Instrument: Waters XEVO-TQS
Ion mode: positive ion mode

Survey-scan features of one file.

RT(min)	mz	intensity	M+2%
4.83	125.078	1.3e7	-
5.08	112.277	1.2e7	-
5.10	111.637	1.3e7	-
5.11	112.021	1.7e7	-
5.15	111.765	1.5e7	-
5.15	111.829	1.4e7	-
5.16	112.149	1.6e7	-
5.16	111.893	1.6e7	-
5.16	111.957	1.5e7	-
5.16	112.085	1.5e7	-
5.16	111.573	1.1e7	-
5.18	111.701	1.4e7	-
5.23	112.213	1.6e7	-
5.25	151.832	2.1e7	-
5.25	152.280	1.3e7	-
5.26	151.704	2.3e7	-
5.26	151.576	2.0e7	-
5.28	152.024	2.1e7	-
5.28	151.768	1.9e7	-
5.30	151.896	2.4e7	-
5.30	151.512	2.1e7	-
5.31	151.640	2.3e7	-
5.31	151.960	2.2e7	-
5.31	152.088	2.0e7	-
5.31	152.216	1.8e7	-
5.31	151.448	1.7e7	-
5.33	152.152	2.0e7	-
5.43	135.767	2.1e7	-
5.45	347.432	1.3e7	-
5.45	347.368	1.2e7	-
5.46	347.624	1.9e7	-
5.46	135.575	1.8e7	-
5.48	136.087	2.3e7	-
5.48	135.959	2.1e7	-
5.48	135.895	2.0e7	-
5.48	135.639	2.0e7	-
5.48	135.831	2.0e7	-
5.48	347.560	2.0e7	-
5.48	136.023	1.9e7	-
5.48	135.703	1.9e7	-
5.48	136.151	1.8e7	-
5.48	135.511	1.6e7	-
5.48	136.279	1.3e7	-
5.48	135.447	1.1e7	-
5.50	347.880	2.1e7	-
5.50	347.816	2.1e7	-
5.50	347.752	1.9e7	-
5.50	136.215	1.8e7	-
5.50	348.136	1.7e7	-
5.50	348.200	1.4e7	-
5.50	348.264	1.2e7	-
5.51	347.688	2.1e7	-
5.51	348.008	1.9e7	-
5.51	347.496	1.6e7	-
5.53	347.944	1.8e7	-
5.55	348.072	1.6e7	-
5.95	152.792	1.3e7	-
5.98	112.021	1.1e7	-
6.00	152.984	1.3e7	-
6.00	152.664	1.1e7	-
6.02	152.920	1.2e7	-
6.03	153.112	1.3e7	-
6.03	152.856	1.2e7	-
6.03	153.176	1.1e7	-
6.13	139.351	1.4e7	-
6.20	138.711	2.0e7	-
6.20	139.223	1.9e7	-
6.20	138.583	1.7e7	-
6.22	138.967	2.5e7	-
6.22	138.839	2.4e7	-
6.22	138.775	2.1e7	-
6.22	138.519	1.7e7	-
6.23	139.159	2.2e7	-
6.23	139.031	2.1e7	-
6.25	138.903	2.1e7	-
6.25	139.095	2.1e7	-
6.25	139.287	1.8e7	-
6.27	138.647	2.1e7	-
6.35	389.867	1.5e7	-
6.35	389.739	1.2e7	-
6.35	390.059	1.2e7	-
6.35	390.251	1.1e7	-
6.35	390.187	1.1e7	-
6.37	389.803	1.6e7	-
6.37	389.995	1.5e7	-
6.37	390.123	1.3e7	-
6.37	389.611	1.3e7	-
6.37	153.048	1.1e7	-
6.38	152.728	1.2e7	-
6.38	389.931	1.2e7	-
6.38	389.675	1.2e7	-
6.45	182.875	1.5e7	-
6.48	182.491	3.2e7	-
6.50	100.116	2.3e7	-
6.50	182.555	2.0e7	-
6.50	82.835	1.6e7	-
6.50	182.683	1.2e7	-
6.52	182.107	1.1e8	-
6.52	182.043	9.9e7	-
6.52	182.171	9.8e7	-
6.52	181.787	9.1e7	-
6.52	182.363	7.8e7	-
6.52	181.595	6.1e7	-
6.52	182.427	5.7e7	-
6.52	181.531	4.6e7	-
6.52	100.180	2.3e7	-
6.52	99.988	2.3e7	-
6.52	99.924	2.3e7	-
6.52	100.244	2.3e7	-
6.52	99.796	2.1e7	-
6.52	99.860	2.1e7	-
6.52	100.308	1.9e7	-
6.52	183.003	1.8e7	-
6.52	183.131	1.7e7	-
6.52	183.067	1.7e7	-
6.52	82.771	1.7e7	-
6.52	183.195	1.7e7	-
6.52	83.219	1.6e7	-
6.52	182.939	1.5e7	-
6.52	99.604	1.5e7	-
6.52	183.323	1.4e7	-
6.52	182.619	1.4e7	-
6.52	182.747	1.4e7	-
6.53	181.979	1.0e8	-
6.53	182.235	9.9e7	-
6.53	181.915	9.5e7	-
6.53	182.299	9.5e7	-
6.53	181.851	9.3e7	-
6.53	181.723	8.1e7	-
6.53	181.659	7.8e7	-
6.53	100.052	2.7e7	-
6.53	99.732	1.9e7	-
6.53	82.963	1.7e7	-
6.53	183.259	1.7e7	-
6.53	82.899	1.6e7	-
6.53	83.091	1.6e7	-
6.53	82.579	1.5e7	-
6.53	99.540	1.5e7	-
6.53	82.707	1.5e7	-
6.53	182.811	1.5e7	-
6.53	100.372	1.3e7	-
6.55	99.668	1.9e7	-
6.55	83.027	1.7e7	-
6.55	83.155	1.7e7	-
6.55	82.643	1.4e7	-
6.55	83.283	1.1e7	-
6.70	124.694	2.0e7	-
6.72	125.142	2.1e7	-
6.75	125.078	2.5e7	-
6.75	124.886	2.2e7	-
6.75	125.206	2.0e7	-
6.75	124.566	1.7e7	-
6.75	125.334	1.4e7	-
6.77	166.873	2.4e7	-
6.77	125.014	2.2e7	-
6.77	124.950	2.2e7	-
6.77	125.270	2.0e7	-
6.77	124.502	1.4e7	-
6.78	166.809	2.9e7	-
6.78	167.001	2.9e7	-
6.78	167.257	2.5e7	-
6.78	167.065	2.5e7	-
6.78	166.745	2.2e7	-
6.78	124.822	2.1e7	-
6.78	167.321	2.1e7	-
6.78	166.617	2.1e7	-
6.78	124.630	1.8e7	-
6.78	69.906	1.2e7	-
6.80	166.937	2.5e7	-
6.82	166.681	2.3e7	-
6.82	124.758	2.0e7	-
6.82	166.553	1.8e7	-
6.83	167.129	2.7e7	-
6.83	167.193	2.6e7	-
6.83	167.385	1.2e7	-
6.87	111.189	4.0e7	-
6.88	110.933	4.2e7	-
6.90	111.317	3.1e7	-
6.90	111.381	1.5e7	-
6.92	110.997	4.3e7	-
6.92	111.125	4.2e7	-
6.92	110.485	2.0e7	-
6.92	69.778	1.1e7	-
6.95	389.995	1.2e7	-
6.97	111.061	4.4e7	-
6.97	110.741	3.5e7	-
6.97	110.677	3.3e7	-
6.98	111.253	3.5e7	-
6.98	110.549	2.7e7	-
7.00	110.613	3.0e7	-
7.00	70.034	1.1e7	-
7.03	110.805	3.8e7	-
7.03	177.818	1.3e7	-
7.05	110.869	4.0e7	-
7.07	178.138	1.5e7	-
7.08	178.074	1.5e7	-
7.08	178.266	1.4e7	-
7.08	177.754	1.3e7	-
7.08	69.842	1.1e7	-
7.10	98.836	7.4e7	-
7.10	98.964	7.1e7	-
7.10	98.708	6.8e7	-
7.10	98.772	6.7e7	-
7.10	98.644	6.4e7	-
7.10	99.156	6.1e7	-
7.10	99.220	4.5e7	-
7.10	98.452	4.2e7	-
7.10	98.388	3.2e7	-
7.10	99.284	2.7e7	-
7.10	178.010	1.6e7	-
7.10	177.498	1.1e7	-
7.12	99.092	6.8e7	-
7.12	98.900	6.8e7	-
7.12	99.028	6.6e7	-
7.12	98.580	6.1e7	-
7.12	98.516	5.0e7	-
7.12	177.946	1.4e7	-
7.12	178.202	1.4e7	-
7.12	139.735	1.1e7	-
7.15	177.626	1.2e7	-
7.17	177.882	1.6e7	-
7.17	177.690	1.2e7	-
7.20	118.998	1.1e7	-
7.24	58.897	3.5e7	-
7.25	59.153	3.2e7	-
7.34	166.681	1.8e7	-
7.35	167.321	1.8e7	-
7.37	58.577	2.6e7	-
7.39	166.937	2.3e7	-
7.39	167.001	2.3e7	-
7.39	167.065	2.1e7	-
7.39	167.129	2.0e7	-
7.39	166.873	2.0e7	-
7.39	166.745	1.9e7	-
7.39	167.257	1.8e7	-
7.40	166.809	1.9e7	-
7.40	58.513	1.9e7	-
7.40	166.617	1.5e7	-
7.40	166.553	1.4e7	-
7.42	167.193	1.9e7	-
7.45	59.345	1.3e7	-
7.49	59.217	3.0e7	-
7.50	59.089	3.4e7	-
7.55	58.961	3.5e7	-
7.55	58.833	3.3e7	-
7.55	58.641	2.9e7	-
7.57	58.769	3.4e7	-
7.57	58.705	3.3e7	-
7.72	180.954	2.0e7	-
7.74	181.082	1.9e7	-
7.74	180.762	1.7e7	-
7.74	181.339	1.4e7	-
7.74	239.839	1.1e7	-
7.75	181.146	2.1e7	-
7.75	180.890	2.0e7	-
7.75	181.275	1.7e7	-
7.75	180.826	1.6e7	-
7.75	180.634	1.4e7	-
7.75	181.403	1.2e7	-
7.77	181.018	1.9e7	-
7.77	180.570	1.4e7	-
7.80	180.698	1.6e7	-
7.84	181.211	1.8e7	-
7.84	240.095	1.1e7	-
7.99	59.281	2.5e7	-
8.00	59.025	3.4e7	-
8.20	135.895	1.3e8	-
8.22	135.959	1.3e8	-
8.22	136.151	1.3e8	-
8.24	135.831	1.3e8	-
8.24	136.023	1.3e8	-
8.25	136.087	1.3e8	-
8.25	135.639	1.3e8	-
8.25	135.703	1.3e8	-
8.25	473.074	1.1e7	-
8.27	135.575	1.3e8	-
8.27	135.767	1.3e8	-
8.27	490.035	1.7e7	-
8.27	489.971	1.5e7	-
8.27	489.779	1.3e7	-
8.27	490.291	1.3e7	-
8.27	278.434	1.1e7	-
8.27	490.355	1.1e7	-
8.29	136.215	1.3e8	-
8.29	489.907	1.5e7	-
8.29	489.843	1.4e7	-
8.29	489.715	1.2e7	-
8.29	489.651	1.1e7	-
8.29	489.587	1.1e7	-
8.30	490.163	1.6e7	-
8.30	490.099	1.3e7	-
8.32	490.227	1.3e7	-
8.34	136.279	1.3e8	-
8.34	135.511	1.3e8	-
8.34	679.426	1.2e7	-
8.34	695.364	1.1e7	-
8.39	695.300	1.1e7	-
8.40	674.178	1.3e8	-
8.42	135.447	1.3e8	-
8.42	136.407	8.0e7	-
8.42	679.298	1.6e7	-
8.42	458.801	1.2e7	-
8.42	458.865	1.1e7	-
8.44	268.065	8.4e7	-
8.44	267.681	7.4e7	-
8.44	267.617	7.1e7	-
8.44	267.489	6.1e7	-
8.44	267.425	4.5e7	-
8.44	136.855	3.6e7	-
8.44	268.513	1.7e7	-
8.44	269.090	1.5e7	-
8.44	268.833	1.5e7	-
8.44	137.367	1.3e7	-
8.45	135.383	8.0e7	-
8.45	136.791	4.3e7	-
8.45	137.303	2.1e7	-
8.45	138.839	1.8e7	-
8.45	118.678	1.5e7	-
8.47	137.047	3.7e7	-
8.47	136.599	3.7e7	-
8.47	268.449	2.2e7	-
8.47	118.806	1.8e7	-
8.47	268.962	1.8e7	-
8.47	679.234	1.7e7	-
8.47	118.934	1.7e7	-
8.47	118.870	1.7e7	-
8.47	118.742	1.6e7	-
8.47	679.362	1.5e7	-
8.47	268.770	1.5e7	-
8.47	118.549	1.4e7	-
8.47	162.905	1.1e7	-
8.49	674.114	1.3e8	-
8.49	136.343	1.3e8	-
8.49	267.809	8.0e7	-
8.49	267.745	7.9e7	-
8.49	267.873	7.8e7	-
8.49	268.193	7.0e7	-
8.49	137.175	3.5e7	-
8.49	137.111	3.4e7	-
8.49	267.361	1.7e7	-
8.49	119.126	1.6e7	-
8.49	139.287	1.1e7	-
8.49	370.858	1.1e7	-
8.50	674.050	1.3e8	-
8.50	674.178	1.3e8	-
8.50	673.986	1.3e8	-
8.50	267.937	8.2e7	-
8.50	267.553	6.3e7	-
8.50	268.257	6.1e7	-
8.50	136.535	3.0e7	-
8.50	138.967	1.9e7	-
8.50	152.536	1.9e7	-
8.50	166.809	1.8e7	-
8.50	139.031	1.8e7	-
8.50	166.681	1.6e7	-
8.50	269.154	1.4e7	-
8.52	136.983	3.8e7	-
8.52	136.727	3.4e7	-
8.52	153.240	2.1e7	-
8.52	152.600	1.9e7	-
8.52	167.065	1.8e7	-
8.52	138.775	1.8e7	-
8.52	138.647	1.6e7	-
8.52	166.617	1.4e7	-
8.52	152.472	1.2e7	-
8.52	458.993	1.1e7	-
8.54	674.242	1.3e8	-
8.54	674.306	1.3e8	-
8.54	268.001	8.0e7	-
8.54	268.129	7.9e7	-
8.54	118.998	1.8e7	-
8.54	166.745	1.8e7	-
8.54	166.873	1.8e7	-
8.54	139.095	1.8e7	-
8.54	268.578	1.4e7	-
8.56	268.321	4.0e7	-
8.56	152.792	2.2e7	-
8.56	139.159	1.9e7	-
8.56	139.223	1.6e7	-
8.56	269.026	1.5e7	-
8.56	166.553	1.3e7	-
8.56	94.548	1.1e7	-
8.57	152.984	2.2e7	-
8.57	152.728	2.2e7	-
8.57	167.257	1.7e7	-
8.59	167.001	2.4e7	-
8.59	166.937	2.0e7	-
8.59	167.129	1.8e7	-
8.61	674.306	1.3e8	-
8.61	673.922	1.3e8	-
8.61	137.239	3.0e7	-
8.61	153.048	2.4e7	-
8.61	153.112	2.3e7	-
8.61	268.898	1.6e7	-
8.61	269.218	1.2e7	-
8.61	96.596	1.2e7	-
8.61	163.097	1.1e7	-
8.62	136.279	1.3e8	-
8.62	136.919	3.8e7	-
8.62	136.663	3.7e7	-
